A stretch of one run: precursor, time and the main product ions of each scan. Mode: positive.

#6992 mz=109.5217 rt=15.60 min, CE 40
68.050 = 2 / 69.045 = 9 / 71.940 = 8 / 72.937 = 3 / 74.998 = 27 / 77.999 = 2 / 84.003 = 19 / 86.006 = 5 / 87.004 = 100 / 96.009 = 16 / 98.014 = 8

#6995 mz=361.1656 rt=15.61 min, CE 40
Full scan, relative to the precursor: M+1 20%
158.999 = 89 / 183.897 = 84 / 294.793 = 100 / 315.382 = 95

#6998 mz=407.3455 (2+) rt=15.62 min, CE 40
80.694 = 10 / 84.387 = 11 / 86.096 = 72 / 92.076 = 11 / 93.037 = 15 / 98.528 = 10 / 101.939 = 10 / 125.000 = 24 / 126.127 = 10 / 128.403 = 9 / 134.119 = 12 / 149.023 = 42 / 166.066 = 10 / 184.073 = 100 / 264.268 = 24 / 341.409 = 11 / 636.511 = 11 / 645.789 = 12 / 777.240 = 12

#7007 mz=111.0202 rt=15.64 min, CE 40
74.061 = 5 / 87.004 = 11 / 88.004 = 83 / 89.002 = 7 / 97.010 = 100 / 98.007 = 34 / 106.015 = 9

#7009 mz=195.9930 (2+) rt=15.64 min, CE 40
51.940 = 15 / 67.935 = 14 / 68.943 = 18 / 69.257 = 12 / 71.940 = 14 / 84.938 = 15 / 93.975 = 11 / 95.049 = 15 / 102.948 = 62 / 108.314 = 10 / 125.964 = 62 / 143.975 = 45 / 149.962 = 24 / 153.959 = 13 / 155.974 = 100 / 167.971 = 14 / 171.066 = 12 / 178.991 = 18

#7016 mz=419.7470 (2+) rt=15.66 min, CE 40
67.054 = 5 / 71.073 = 20 / 71.086 = 6 / 81.070 = 4 / 86.097 = 100 / 87.100 = 4 / 95.086 = 5 / 98.985 = 6 / 116.984 = 4 / 125.000 = 39 / 131.000 = 13 / 137.000 = 6 / 140.984 = 20 / 141.672 = 4 / 142.891 = 4 / 142.981 = 5 / 143.000 = 6 / 151.021 = 4 / 151.148 = 4 / 155.000 = 8 / 157.016 = 5 / 163.015 = 24 / 167.000 = 9 / 169.017 = 7 / 174.990 = 6 / 184.073 = 31 / 189.005 = 7 / 196.052 = 4 / 200.083 = 4 / 201.006 = 4 / 217.463 = 4 / 229.037 = 6 / 334.167 = 4 / 478.327 = 68 / 479.330 = 17 / 535.820 = 4

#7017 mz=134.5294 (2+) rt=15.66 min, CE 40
61.928 = 2 / 90.001 = 53 / 90.502 = 5 / 91.000 = 33 / 92.076 = 5 / 94.040 = 6 / 98.507 = 4 / 99.006 = 100 / 99.508 = 9 / 100.006 = 58 / 100.507 = 2 / 101.509 = 19 / 102.508 = 16 / 108.011 = 14 / 109.011 = 8 / 110.514 = 13 / 111.513 = 7 / 113.017 = 5 / 114.017 = 4 / 119.957 = 20 / 120.965 = 10 / 121.957 = 11 / 122.965 = 4 / 137.968 = 15 / 139.967 = 6 / 142.973 = 2

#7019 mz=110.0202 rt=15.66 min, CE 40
65.939 = 8 / 87.004 = 34 / 88.004 = 63 / 96.009 = 16 / 97.010 = 100 / 106.015 = 8

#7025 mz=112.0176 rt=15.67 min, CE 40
55.995 = 9 / 57.935 = 10 / 88.004 = 61 / 89.002 = 48 / 97.010 = 81 / 98.007 = 100

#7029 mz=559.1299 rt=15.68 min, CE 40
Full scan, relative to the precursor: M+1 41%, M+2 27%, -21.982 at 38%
75.971 = 8 / 91.058 = 15 / 144.018 = 7 / 295.789 = 8 / 329.117 = 8 / 407.918 = 7 / 559.130 = 100

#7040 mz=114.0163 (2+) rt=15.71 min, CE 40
50.521 = 8 / 55.876 = 9 / 56.050 = 11 / 57.419 = 9 / 70.671 = 8 / 71.029 = 21 / 73.076 = 15 / 74.060 = 36 / 78.967 = 9 / 80.035 = 21 / 82.537 = 9 / 83.060 = 100 / 83.884 = 9 / 90.001 = 66 / 91.001 = 69 / 99.006 = 89 / 100.006 = 48 / 101.509 = 10 / 111.151 = 10 / 118.903 = 12 / 119.957 = 15 / 122.964 = 10 / 133.936 = 9 / 137.967 = 11 / 153.630 = 9

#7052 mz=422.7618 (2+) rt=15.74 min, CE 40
71.086 = 18 / 79.095 = 12 / 79.462 = 13 / 86.097 = 100 / 124.382 = 12 / 125.000 = 62 / 163.016 = 21 / 184.073 = 29 / 189.005 = 23 / 306.357 = 13 / 350.489 = 13 / 363.165 = 13 / 506.361 = 66 / 507.358 = 16 / 774.474 = 16

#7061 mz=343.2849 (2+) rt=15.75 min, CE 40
63.722 = 15 / 67.502 = 19 / 67.877 = 19 / 69.057 = 20 / 153.914 = 20 / 184.073 = 100 / 228.628 = 20 / 264.267 = 23 / 325.222 = 21 / 328.603 = 21 / 371.110 = 20 / 393.105 = 20 / 397.556 = 20 / 424.156 = 20

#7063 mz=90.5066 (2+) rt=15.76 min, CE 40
53.821 = 93 / 68.905 = 95 / 71.803 = 81 / 105.595 = 100 / 146.203 = 95

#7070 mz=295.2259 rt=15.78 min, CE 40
67.054 = 86 / 86.484 = 71 / 153.327 = 79 / 224.955 = 82 / 266.352 = 100

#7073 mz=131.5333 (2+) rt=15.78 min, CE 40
57.935 = 2 / 76.496 = 2 / 78.999 = 3 / 88.004 = 57 / 88.506 = 2 / 89.002 = 15 / 97.010 = 100 / 97.511 = 4 / 98.007 = 29 / 99.512 = 22 / 100.510 = 7 / 106.015 = 14 / 107.012 = 4 / 108.517 = 11 / 109.515 = 3 / 111.020 = 2 / 115.964 = 22 / 116.972 = 9 / 117.959 = 5 / 133.974 = 14 / 135.970 = 4 / 138.980 = 4

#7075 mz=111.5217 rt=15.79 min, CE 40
61.079 = 7 / 88.004 = 90 / 89.002 = 12 / 97.009 = 100 / 98.007 = 39 / 106.015 = 13

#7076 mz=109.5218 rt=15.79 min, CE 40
65.992 = 3 / 68.049 = 2 / 69.045 = 10 / 71.940 = 12 / 72.937 = 3 / 74.998 = 33 / 77.999 = 7 / 84.003 = 18 / 86.006 = 3 / 87.004 = 100 / 90.948 = 3 / 96.009 = 21 / 98.014 = 16

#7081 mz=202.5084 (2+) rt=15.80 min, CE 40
59.203 = 80 / 63.615 = 79 / 67.538 = 95 / 79.980 = 86 / 121.360 = 85 / 125.172 = 86 / 147.869 = 79 / 161.046 = 100 / 232.849 = 91 / 285.205 = 89 / 338.206 = 93

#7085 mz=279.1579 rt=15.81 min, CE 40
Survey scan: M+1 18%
59.450 = 10 / 61.570 = 9 / 94.685 = 9 / 95.085 = 11 / 109.667 = 10 / 133.769 = 11 / 139.740 = 10 / 149.023 = 100 / 263.604 = 12

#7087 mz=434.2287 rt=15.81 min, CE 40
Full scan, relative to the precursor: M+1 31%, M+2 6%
55.055 = 4 / 59.031 = 22 / 61.011 = 25 / 62.990 = 6 / 67.054 = 3 / 69.070 = 5 / 73.047 = 11 / 75.026 = 27 / 77.005 = 5 / 77.042 = 100 / 78.041 = 3 / 79.021 = 28 / 81.000 = 3 / 83.086 = 2 / 86.096 = 2 / 91.057 = 59 / 93.037 = 60 / 95.016 = 9 / 97.101 = 3 / 100.058 = 7 / 102.037 = 2 / 105.073 = 9 / 114.073 = 4 / 116.053 = 3 / 119.089 = 3 / 411.214 = 19 / 412.217 = 3 / 434.228 = 4

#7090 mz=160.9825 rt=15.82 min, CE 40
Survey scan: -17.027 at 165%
87.900 = 51 / 92.076 = 100 / 120.056 = 89 / 120.967 = 47 / 135.162 = 50 / 142.967 = 58

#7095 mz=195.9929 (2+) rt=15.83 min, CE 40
50.291 = 10 / 51.940 = 13 / 55.929 = 10 / 67.935 = 13 / 68.943 = 21 / 96.938 = 12 / 102.948 = 55 / 103.956 = 13 / 110.142 = 9 / 116.590 = 13 / 119.951 = 24 / 125.964 = 65 / 131.951 = 12 / 137.964 = 11 / 138.846 = 11 / 143.974 = 23 / 144.983 = 13 / 149.961 = 26 / 155.974 = 100 / 156.975 = 14 / 167.972 = 15 / 172.978 = 11 / 174.559 = 10 / 178.990 = 24 / 230.578 = 13 / 238.180 = 10 / 248.427 = 13 / 271.388 = 10

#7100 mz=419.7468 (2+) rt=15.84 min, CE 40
67.055 = 5 / 70.111 = 4 / 71.073 = 21 / 71.086 = 4 / 81.070 = 7 / 86.096 = 100 / 98.984 = 5 / 104.107 = 5 / 116.984 = 5 / 125.000 = 28 / 131.000 = 8 / 140.984 = 18 / 149.024 = 4 / 155.001 = 9 / 157.016 = 7 / 163.015 = 24 / 167.001 = 8 / 169.015 = 6 / 174.989 = 6 / 184.073 = 34 / 205.015 = 4 / 359.220 = 4 / 467.102 = 4 / 478.327 = 51 / 479.334 = 6 / 528.039 = 5 / 599.379 = 4

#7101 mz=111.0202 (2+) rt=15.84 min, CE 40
54.709 = 5 / 85.915 = 5 / 88.004 = 65 / 88.503 = 7 / 89.002 = 10 / 97.009 = 100 / 98.008 = 24 / 101.607 = 6 / 106.015 = 9 / 115.964 = 34 / 116.972 = 9 / 117.960 = 7 / 133.975 = 21 / 160.358 = 5

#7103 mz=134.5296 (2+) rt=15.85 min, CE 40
61.928 = 4 / 80.996 = 2 / 90.001 = 51 / 91.001 = 32 / 93.045 = 2 / 94.040 = 4 / 99.006 = 100 / 99.508 = 8 / 100.006 = 57 / 100.508 = 4 / 101.508 = 26 / 102.010 = 4 / 102.508 = 15 / 108.011 = 14 / 108.056 = 4 / 109.011 = 10 / 110.514 = 15 / 111.514 = 7 / 113.016 = 4 / 119.957 = 19 / 120.965 = 9 / 121.957 = 8 / 122.965 = 4 / 137.967 = 15 / 139.967 = 7 / 142.973 = 2

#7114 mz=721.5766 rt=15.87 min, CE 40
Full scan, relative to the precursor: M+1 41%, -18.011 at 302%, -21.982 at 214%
86.096 = 34 / 92.076 = 85 / 108.143 = 17 / 125.000 = 23 / 184.073 = 100 / 266.796 = 19 / 367.884 = 18 / 397.273 = 34 / 531.059 = 20 / 629.787 = 19 / 648.154 = 22 / 721.576 = 30

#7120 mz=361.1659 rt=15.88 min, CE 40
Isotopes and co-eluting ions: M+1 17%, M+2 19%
106.024 = 95 / 107.129 = 88 / 190.040 = 92 / 205.796 = 100

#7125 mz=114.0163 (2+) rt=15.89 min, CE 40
52.239 = 8 / 60.749 = 8 / 62.481 = 7 / 69.070 = 10 / 71.029 = 16 / 72.081 = 11 / 73.076 = 13 / 74.060 = 35 / 80.034 = 12 / 83.061 = 100 / 84.064 = 10 / 90.001 = 74 / 91.001 = 66 / 99.006 = 78 / 100.006 = 67 / 101.509 = 10 / 102.509 = 19 / 119.957 = 34 / 121.966 = 18 / 123.964 = 10 / 137.968 = 10

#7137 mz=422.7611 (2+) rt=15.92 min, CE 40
63.465 = 10 / 65.868 = 10 / 74.907 = 11 / 80.612 = 11 / 86.096 = 100 / 124.527 = 11 / 125.000 = 19 / 134.555 = 12 / 184.074 = 28 / 196.649 = 11 / 222.055 = 11 / 293.034 = 11 / 331.458 = 14 / 506.356 = 49

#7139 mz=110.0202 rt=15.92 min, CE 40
57.935 = 2 / 69.045 = 6 / 71.940 = 8 / 72.937 = 4 / 74.998 = 16 / 78.999 = 5 / 84.003 = 11 / 87.004 = 75 / 88.004 = 89 / 96.009 = 17 / 97.010 = 100 / 98.013 = 9 / 106.015 = 17

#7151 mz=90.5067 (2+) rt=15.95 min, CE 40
51.865 = 95 / 57.445 = 89 / 65.509 = 98 / 67.885 = 87 / 78.465 = 87 / 108.313 = 84 / 110.564 = 100

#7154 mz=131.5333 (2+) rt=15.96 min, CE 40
76.496 = 3 / 78.999 = 3 / 88.004 = 61 / 88.506 = 3 / 89.002 = 18 / 97.010 = 100 / 97.512 = 4 / 98.007 = 32 / 99.512 = 23 / 100.014 = 2 / 100.510 = 7 / 106.015 = 17 / 107.012 = 4 / 108.517 = 10 / 109.515 = 4 / 111.020 = 2 / 115.964 = 22 / 116.972 = 10 / 117.959 = 6 / 118.967 = 2 / 133.974 = 16 / 135.970 = 4 / 138.980 = 4

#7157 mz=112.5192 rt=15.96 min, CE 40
83.061 = 10 / 89.002 = 65 / 90.001 = 9 / 98.007 = 100 / 99.006 = 22 / 107.012 = 8

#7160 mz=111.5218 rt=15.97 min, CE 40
64.900 = 6 / 88.004 = 48 / 89.002 = 31 / 97.010 = 100 / 98.007 = 36 / 106.015 = 8

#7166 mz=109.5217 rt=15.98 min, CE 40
65.993 = 3 / 68.050 = 2 / 69.045 = 18 / 71.940 = 10 / 72.937 = 3 / 74.998 = 35 / 77.999 = 4 / 84.003 = 21 / 86.007 = 4 / 87.004 = 100 / 90.947 = 2 / 92.076 = 6 / 96.009 = 28 / 98.014 = 16

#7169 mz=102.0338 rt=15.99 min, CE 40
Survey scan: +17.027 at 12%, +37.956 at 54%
59.061 = 28 / 60.045 = 100 / 61.040 = 6 / 61.048 = 5

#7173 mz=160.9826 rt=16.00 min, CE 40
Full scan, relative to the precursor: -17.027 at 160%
61.071 = 53 / 92.083 = 100 / 93.045 = 66 / 120.056 = 87 / 128.993 = 48 / 134.071 = 52

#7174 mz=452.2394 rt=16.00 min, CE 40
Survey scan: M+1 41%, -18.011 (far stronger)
53.007 = 5 / 59.031 = 6 / 61.011 = 28 / 67.055 = 6 / 75.026 = 11 / 77.042 = 100 / 79.021 = 27 / 91.058 = 32 / 93.037 = 56 / 95.016 = 6 / 100.058 = 6 / 327.062 = 6 / 431.969 = 6 / 452.238 = 85

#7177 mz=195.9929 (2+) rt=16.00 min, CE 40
51.940 = 15 / 61.571 = 10 / 68.943 = 25 / 78.884 = 11 / 84.938 = 25 / 85.945 = 16 / 102.594 = 14 / 102.948 = 26 / 103.957 = 16 / 125.964 = 49 / 136.378 = 12 / 143.975 = 28 / 149.962 = 28 / 155.974 = 100 / 161.385 = 13 / 178.991 = 24 / 258.563 = 12 / 298.724 = 12 / 356.548 = 12

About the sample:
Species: Canis lupus familiaris
Mass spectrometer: Thermo Q Exactive Orbitrap
This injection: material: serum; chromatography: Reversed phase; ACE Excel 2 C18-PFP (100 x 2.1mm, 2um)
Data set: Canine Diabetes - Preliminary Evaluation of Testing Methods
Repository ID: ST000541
